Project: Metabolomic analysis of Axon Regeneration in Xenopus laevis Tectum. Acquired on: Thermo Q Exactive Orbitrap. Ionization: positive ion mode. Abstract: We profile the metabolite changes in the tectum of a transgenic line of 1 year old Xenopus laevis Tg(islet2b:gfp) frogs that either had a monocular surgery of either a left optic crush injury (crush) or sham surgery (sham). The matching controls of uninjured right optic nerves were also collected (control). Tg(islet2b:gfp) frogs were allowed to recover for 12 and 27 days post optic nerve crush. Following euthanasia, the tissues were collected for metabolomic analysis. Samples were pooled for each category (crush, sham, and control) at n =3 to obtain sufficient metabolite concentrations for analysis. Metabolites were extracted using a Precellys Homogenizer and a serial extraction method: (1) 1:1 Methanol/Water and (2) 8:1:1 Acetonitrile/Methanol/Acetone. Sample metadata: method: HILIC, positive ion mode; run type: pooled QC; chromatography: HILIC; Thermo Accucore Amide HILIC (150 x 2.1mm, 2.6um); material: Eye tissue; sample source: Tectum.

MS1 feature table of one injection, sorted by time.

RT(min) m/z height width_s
11.51 113.1073 2.5e5 3
11.51 308.2420 1.9e5 14
11.51 284.3301 1.7e5 3
11.51 255.1558 1.5e5 3
11.51 86.0968 1.3e5 3
11.51 105.1104 1.2e5 3
11.51 215.1248 1.1e5 3
11.51 79.9901 9.0e4 3
11.51 102.1279 8.7e4 3
11.51 208.0387 7.8e4 4
11.51 111.0917 6.3e4 3
11.51 75.1003 6.3e4 3
11.51 268.2109 4.6e4 3
11.51 106.0458 3.8e4 5
11.51 227.0332 3.8e4 5
11.51 100.1123 3.2e4 3
11.51 167.0123 3.2e4 5
11.51 329.1713 3.1e4 3
11.51 81.0452 3.0e4 3
11.51 341.2650 2.9e4 3
11.51 97.0763 2.8e4 3
11.51 155.1538 2.6e4 10
11.51 289.1401 2.4e4 3
11.56 203.1748 4.6e4 5
11.59 105.0424 1.3e5 3
11.60 215.1247 2.1e5 5
11.60 102.0915 1.7e5 3
11.60 255.1557 1.5e5 3
11.60 86.0968 6.9e4 3
11.60 83.0608 6.4e4 3
11.60 79.9901 4.5e4 2
11.60 105.1104 4.4e4 3
11.60 102.1279 4.1e4 3
11.60 268.2109 4.0e4 6
11.60 250.2004 3.9e4 5
11.60 208.0387 3.8e4 2
11.60 329.1712 3.2e4 5
11.60 289.1401 3.0e4 5
11.64 314.2006 8.4e4 3
11.64 336.2731 6.4e4 11
11.64 251.1844 3.9e4 6
11.64 296.2421 3.6e4 8
11.71 284.3301 3.4e5 3
11.71 113.1073 2.6e5 2
11.71 255.1557 1.8e5 3
11.71 215.1247 1.3e5 3
11.71 208.0387 7.2e4 5
11.71 203.1748 6.6e4 3
11.71 251.1844 5.2e4 3
11.71 111.0917 4.6e4 4
11.71 268.2109 4.2e4 3
11.71 332.3299 4.0e4 3
11.71 167.1538 4.0e4 7
11.71 329.1712 3.5e4 3
11.71 291.2155 3.3e4 3
11.71 217.1040 3.1e4 3
11.71 309.2453 3.0e4 19
11.71 341.2650 3.0e4 4
11.71 256.2989 2.9e4 3
11.71 298.3094 2.9e4 3
11.71 167.0123 2.8e4 6
11.71 304.2987 2.8e4 3
11.71 118.1225 2.8e4 3
11.71 125.1071 2.7e4 5
11.71 261.1299 2.7e4 3
11.71 355.2805 2.6e4 4
11.71 289.1401 2.5e4 4
11.75 74.0969 1.1e5 4
11.81 74.0969 8.0e4 9
11.85 102.0915 5.6e4 8
11.86 308.2420 2.0e5 3
11.86 255.1558 1.3e5 3
11.86 332.3299 1.1e5 3
11.86 331.2079 9.3e4 3
11.86 215.1247 7.6e4 3
11.86 144.9817 7.4e4 3
11.86 105.0424 7.0e4 3
11.86 336.2732 6.9e4 3
11.86 304.2988 6.4e4 3
11.86 256.2989 6.4e4 3
11.86 203.1748 6.1e4 3
11.86 111.0917 6.1e4 3
11.86 298.3094 5.5e4 3
11.86 217.1040 5.2e4 3
11.86 251.1844 5.1e4 3
11.86 118.1226 4.9e4 3
11.86 125.1071 4.8e4 3
11.86 268.2109 4.4e4 3
11.86 261.1300 4.4e4 3
11.86 282.3145 4.3e4 3
11.86 167.0123 3.9e4 5
11.86 291.2154 3.8e4 3
11.86 329.1713 3.5e4 3
11.86 202.1795 3.3e4 3
11.86 360.3611 3.2e4 3
11.86 305.1560 3.2e4 3
11.86 139.1226 3.0e4 3
11.86 341.2651 2.8e4 4
11.86 146.1171 2.7e4 3
11.86 226.9507 2.6e4 3
